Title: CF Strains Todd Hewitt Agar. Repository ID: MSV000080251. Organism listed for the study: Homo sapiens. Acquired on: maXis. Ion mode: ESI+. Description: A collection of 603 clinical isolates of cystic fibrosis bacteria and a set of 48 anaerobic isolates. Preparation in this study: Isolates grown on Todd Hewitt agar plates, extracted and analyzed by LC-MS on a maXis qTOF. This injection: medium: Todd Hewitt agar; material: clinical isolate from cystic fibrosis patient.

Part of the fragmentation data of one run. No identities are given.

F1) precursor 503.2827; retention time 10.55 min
strong (>30%): 503.2841 457.2791
medium (5-30%): 501.3350 501.2727 402.1870 392.2780 390.2692 364.8935 343.4184 306.2819 278.1476 260.1329 244.8309 181.1036 175.1554 162.0535 108.0828 107.0848

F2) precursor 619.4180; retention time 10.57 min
strong (>30%): 619.4209
medium (5-30%): 574.3807 562.4280 560.5155 559.5128 509.3162 508.2938 507.2947 426.7914 426.3193 397.2944 397.0923 359.1218 243.9204 176.0616 175.9509 175.0397 154.0881

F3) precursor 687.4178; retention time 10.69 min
strong (>30%): 687.4119
medium (5-30%): 685.5692 685.4406 683.4420 645.3668 559.5106 521.3610 500.9971 465.3551 404.8468 386.7347 309.1626 276.0516 226.9606 195.1238 175.0372 149.0273 111.1192

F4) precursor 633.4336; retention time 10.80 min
strong (>30%): 633.4311 521.3066
medium (5-30%): 631.4031 537.3188 523.3216 522.3044 517.0765 507.9273 497.2760 411.1958 329.2453 244.0481 243.1390 240.0646 226.9489 205.0951 172.0806 158.9654

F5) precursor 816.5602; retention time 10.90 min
strong (>30%): 816.5601 814.5360
medium (5-30%): 815.0355 813.5641 778.2266 773.1551 611.3885 505.4270 464.6965 410.8501 381.2395 378.1561 342.1500 287.6865 286.1847 247.1044 200.1239 188.0341

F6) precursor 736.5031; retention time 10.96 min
strong (>30%): 736.5049 734.5008 733.5428 733.4788 674.4722 378.2981 239.0952
medium (5-30%): 733.9851 623.3499 563.3531 562.3391 561.3397 354.7992 261.0818 238.0821 226.9479 164.0100 157.1210

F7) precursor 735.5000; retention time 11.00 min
strong (>30%): 735.5004 733.4807
medium (5-30%): 732.6312 732.5178 731.5085 676.4804 675.4776 673.4714 449.2155 279.0920 258.1302 239.0948 221.0827 219.0643 209.0779 193.0855 189.0927 82.1002

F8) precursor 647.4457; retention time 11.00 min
strong (>30%): 647.4509
medium (5-30%): 645.4825 532.9954 518.3496 490.3505 463.2862 462.2864 406.2166 337.1955 289.1508 287.1488 286.1429 245.1049 226.9492 175.0293 142.8297 126.1602 98.9847

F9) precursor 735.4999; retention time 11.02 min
strong (>30%): 735.4968 733.4778 239.0919
medium (5-30%): 733.5397 731.5265 675.4796 669.4705 621.3674 569.3834 287.1928 257.1102 240.1050 237.0732 226.9552 209.0822 193.0830 135.0807 131.0312

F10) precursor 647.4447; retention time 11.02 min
strong (>30%): 647.4481 535.3227 434.2907 211.0599
medium (5-30%): 645.4180 587.4281 536.3217 475.2992 378.2231 312.0382 304.1544 286.1411 229.0749 227.1339 193.0513 190.1186 176.0631 158.9649

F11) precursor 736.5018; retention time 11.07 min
strong (>30%): 736.5010 734.4925 733.4854 732.5312 675.4850 647.4188 257.1042 240.1001 239.0881 221.0850 158.9719
medium (5-30%): 267.9438 237.0731 233.1900 226.9493 195.0987 139.0325 87.0466

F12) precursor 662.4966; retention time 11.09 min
strong (>30%): 662.4948
medium (5-30%): 607.5938 551.3731 551.3243 550.3735 510.5563 510.3138 496.2482 421.3804 421.3180 420.3069 362.9148 338.2006 337.1589 308.1851 221.1911 193.1244 90.9792

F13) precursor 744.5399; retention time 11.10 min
strong (>30%): 744.5363
medium (5-30%): 742.5205 700.4133 646.3868 645.3641 589.3718 589.2979 577.4781 446.8043 308.1414 304.1953 208.8100 187.0728 175.0361 164.0076 119.1252 109.8614 107.9715

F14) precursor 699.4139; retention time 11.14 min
strong (>30%): 699.4134
medium (5-30%): 226.9485 216.9264 203.1339
weak (<5%): 645.3760 611.5978 531.5735 510.3219 368.1439 363.1756 287.1786 256.2460 233.1218 206.1467 181.9496 117.0899 115.1107 87.0452

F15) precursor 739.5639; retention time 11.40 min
strong (>30%): 739.5635 736.4395 735.6126 575.4308 391.2871
medium (5-30%): 737.5227 737.4839 736.4941 735.4893 701.4268 486.3535 392.2802 368.4035 309.1542 308.1495 262.1451 238.9568 80.9534

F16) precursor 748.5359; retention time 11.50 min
strong (>30%): 748.5334 745.5360 702.4069 688.5104
medium (5-30%): 744.5402 703.5792 703.4062 689.5202 571.2104 396.2670 311.0124 291.2314 252.8884 243.9403 226.9490 158.9628 150.9343 148.1146

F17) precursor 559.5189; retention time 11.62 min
strong (>30%): 559.5189
medium (5-30%): 557.4882 543.1824 521.3754 515.3213 481.1095 457.2861 371.1601 312.8863 305.0349 286.8302 264.9655 246.8418 226.9479 216.9279 186.9966 185.8891 161.0349

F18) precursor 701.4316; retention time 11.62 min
strong (>30%): 701.4277
medium (5-30%): 699.5224 699.4659 698.9550 698.4503 669.4266 605.6254 543.3122 423.8896 357.1437 312.0710 243.9333 233.1764 226.9546 218.9204 203.1298 177.1081 158.9635

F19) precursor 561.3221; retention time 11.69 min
strong (>30%): 561.3214 559.3831
medium (5-30%): 559.2074 558.4983 539.9564 517.4277 515.4129 515.3068 433.4576 399.2335 310.2991 309.3194 294.3011 290.2838 282.2764 282.0785 281.2944 201.0831

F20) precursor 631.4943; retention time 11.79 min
strong (>30%): 586.4395 531.3790 530.3788 474.3111
medium (5-30%): 629.4370 629.0977 588.4460 588.2943 587.4460 585.5683 532.3679 485.3206 475.3208 447.2947 418.2548 192.9968 158.9600 86.0959

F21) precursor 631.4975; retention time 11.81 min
strong (>30%): 586.4387 530.3759 474.3140
medium (5-30%): 629.7495 629.4584 587.4349 585.3837 531.3777 477.3598 475.3140 443.2899 419.2912 418.2468 384.4283 380.7460 331.2069 265.2212 147.1190

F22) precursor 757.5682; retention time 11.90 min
strong (>30%): 757.5693
medium (5-30%): 753.4638 645.4577 645.4500 544.4059 403.8917 355.0639 343.1390 309.1768 300.0539 288.1985 272.7325 226.0483 216.9250 158.9653 99.0779 90.9776
weak (<5%): 130.1661

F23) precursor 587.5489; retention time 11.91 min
strong (>30%): 587.5469 474.3152
medium (5-30%): 531.3703 530.3781 519.2608 478.9532 475.3334 459.3205 418.2457 282.1592 268.9636 227.9562 216.9254 181.9529 162.0562 152.1842 130.1615 80.9498

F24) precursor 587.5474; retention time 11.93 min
strong (>30%): 587.5472 474.3115
medium (5-30%): 585.4415 574.0177 540.5427 531.3788 530.3735 475.3141 451.0021 387.1600 342.7772 333.1985 283.1911 243.0235 226.9451 218.9755 216.9274 147.1147

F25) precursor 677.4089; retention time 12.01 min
strong (>30%): 677.4120
medium (5-30%): 673.5380 640.8987 632.4049 533.1572 464.5332 346.1547 310.0237 286.1978 234.8907 226.9709 211.0943 200.9533 195.0993 186.1252 176.0692 163.1484 162.9995

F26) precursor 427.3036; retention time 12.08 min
strong (>30%): 427.3016
medium (5-30%): 425.2881 423.5168 357.1733 315.7477 304.9998 296.1529 293.9130 290.1151 261.8710 226.9532 215.1248 176.0695 162.9932 162.0497 148.9813 135.0002 123.1198

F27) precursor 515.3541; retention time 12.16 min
strong (>30%): 515.3514
medium (5-30%): 513.4085 417.2059 413.2456 399.8094 353.2418 313.0570 312.0328 288.1568 256.2657 242.0604 241.1149 226.9467 176.0662 175.0339 162.0498 158.9660 90.9774

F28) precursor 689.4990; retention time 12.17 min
strong (>30%): 689.4965 226.9533
medium (5-30%): 686.8394 686.5477 686.4362 643.4728 577.3723 483.3435 418.9815 378.8120 350.0369 316.0512 293.2654 283.0076 281.9418 216.9537 216.9202 191.0274

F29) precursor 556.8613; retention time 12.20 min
strong (>30%): 555.3417 554.3577 500.3792 468.1943 343.2310 302.9827 301.1377 299.3018 226.9854 226.9538 216.9228 210.1160 181.9395 176.0645 158.9603 148.0341 90.9795 82.9455

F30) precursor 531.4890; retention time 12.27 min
strong (>30%): 531.4882 90.9789
medium (5-30%): 529.3882 487.3415 465.3657 360.8170 343.2286 327.0676 299.1138 269.9958 226.9498 200.9453 191.0503 176.0668 158.9631 135.0192 106.8551 90.9969

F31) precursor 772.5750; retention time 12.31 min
strong (>30%): 772.5769 391.2897 226.9541
medium (5-30%): 567.0381 552.7762 538.0224 445.8911 412.9778 397.8126 394.2521 391.3602 362.9239 335.2294 310.9324 200.9556 164.0416 158.9763 57.9559

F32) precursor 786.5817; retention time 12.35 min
strong (>30%): 786.5842
medium (5-30%): 784.5648 674.4530 522.2723 516.9524 447.1975 337.1508 320.9127 312.0373 311.0074 309.2246 261.1619 226.9481 216.9298 169.0502 161.0418 146.8822 107.8946

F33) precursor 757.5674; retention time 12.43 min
strong (>30%): 757.5668
medium (5-30%): 645.4562 515.3835 481.9109 448.8013 432.2506 431.2505 420.8841 352.9001 321.9449 300.0597 299.1225 226.9502 218.9198 216.9222 162.0173 137.0006 132.9842

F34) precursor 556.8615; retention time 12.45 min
strong (>30%): 510.4253 226.9534 218.9195 216.9312 158.9678
medium (5-30%): 554.3862 553.8386 515.3190 509.3839 420.8987 352.9028 346.8830 298.9854 298.0271 282.2827 271.2701 148.9402 87.0468

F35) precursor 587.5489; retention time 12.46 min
strong (>30%): 587.5496 216.9207
medium (5-30%): 584.8872 547.0209 452.3513 448.0532 423.2228 411.3452 301.2208 291.8655 231.1308 226.9543 219.0999 198.9582 176.0675 173.1228 148.9378 106.9678

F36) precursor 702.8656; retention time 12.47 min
strong (>30%): 226.9527
medium (5-30%): 700.1378 699.6224 699.4933 646.3712 525.0404 394.2501 337.8388 298.0440 256.1574 249.1836 242.8479 203.1213 176.0693 163.0112 158.9618 131.0386 95.0864

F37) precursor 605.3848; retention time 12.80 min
strong (>30%): 603.4105 538.4032 537.3958
medium (5-30%): 603.2980 602.4664 588.1271 547.3322 545.4828 540.3783 539.3951 537.0193 399.2828 390.2455 324.1180 285.0216 221.0905 157.1236 154.9681

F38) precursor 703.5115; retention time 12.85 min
strong (>30%): 703.5085
medium (5-30%): 701.4571 701.0255 700.0415 593.4245 462.2854 449.7875 434.2965 350.1561 323.2126 322.1697 304.1557 294.9326 286.1414 263.1204 260.1525 185.1279 117.0877

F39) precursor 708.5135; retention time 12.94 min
strong (>30%): 664.4620 663.4561 608.3955 607.3926 552.3354 551.3339 495.2678
medium (5-30%): 706.4951 665.4565 609.4134 496.2738 434.2886 351.1645 350.1706 304.1574 304.0124 286.1490 236.1756

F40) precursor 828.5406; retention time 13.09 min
strong (>30%): 166.0986
medium (5-30%): 789.0062 685.4268 663.4937 539.3922 493.1288 430.9113 420.8800 352.8908 226.9509 169.1329 167.1123 165.1131 165.0651 163.9738 162.0989 162.0550 124.0895

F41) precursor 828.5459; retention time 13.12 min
strong (>30%): 166.0972
medium (5-30%): 825.5571 789.7693 686.4410 685.4288 551.3293 522.4699 456.8441 420.9031 362.9302 226.9518 169.1362 167.1029 166.9201 165.1141 163.0996 125.0748 124.0882

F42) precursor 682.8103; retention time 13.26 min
strong (>30%): 663.4556 608.3878 607.3890 552.3262 551.3327 495.2630 439.2014 412.8595 345.9285 226.9529 216.9234 200.9510 140.0650
medium (5-30%): 665.4459 551.6563 551.3838 467.2055 284.9141

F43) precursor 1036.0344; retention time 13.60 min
strong (>30%): 944.9952 943.9880
medium (5-30%): 950.9993 846.4713 831.0477 821.4991 792.7872 741.0512 526.5070 467.1104 429.0491 425.1544 296.9400 278.9722 277.9439 260.9547 232.9290 199.1850

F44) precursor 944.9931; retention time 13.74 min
strong (>30%): 944.9948 922.1768 908.6082 816.0057 810.8860 799.0699 783.2350 770.8114 769.3550 765.5551 763.5818 728.9265 726.6526 717.9547 678.7532 673.7848 371.8918 169.0172
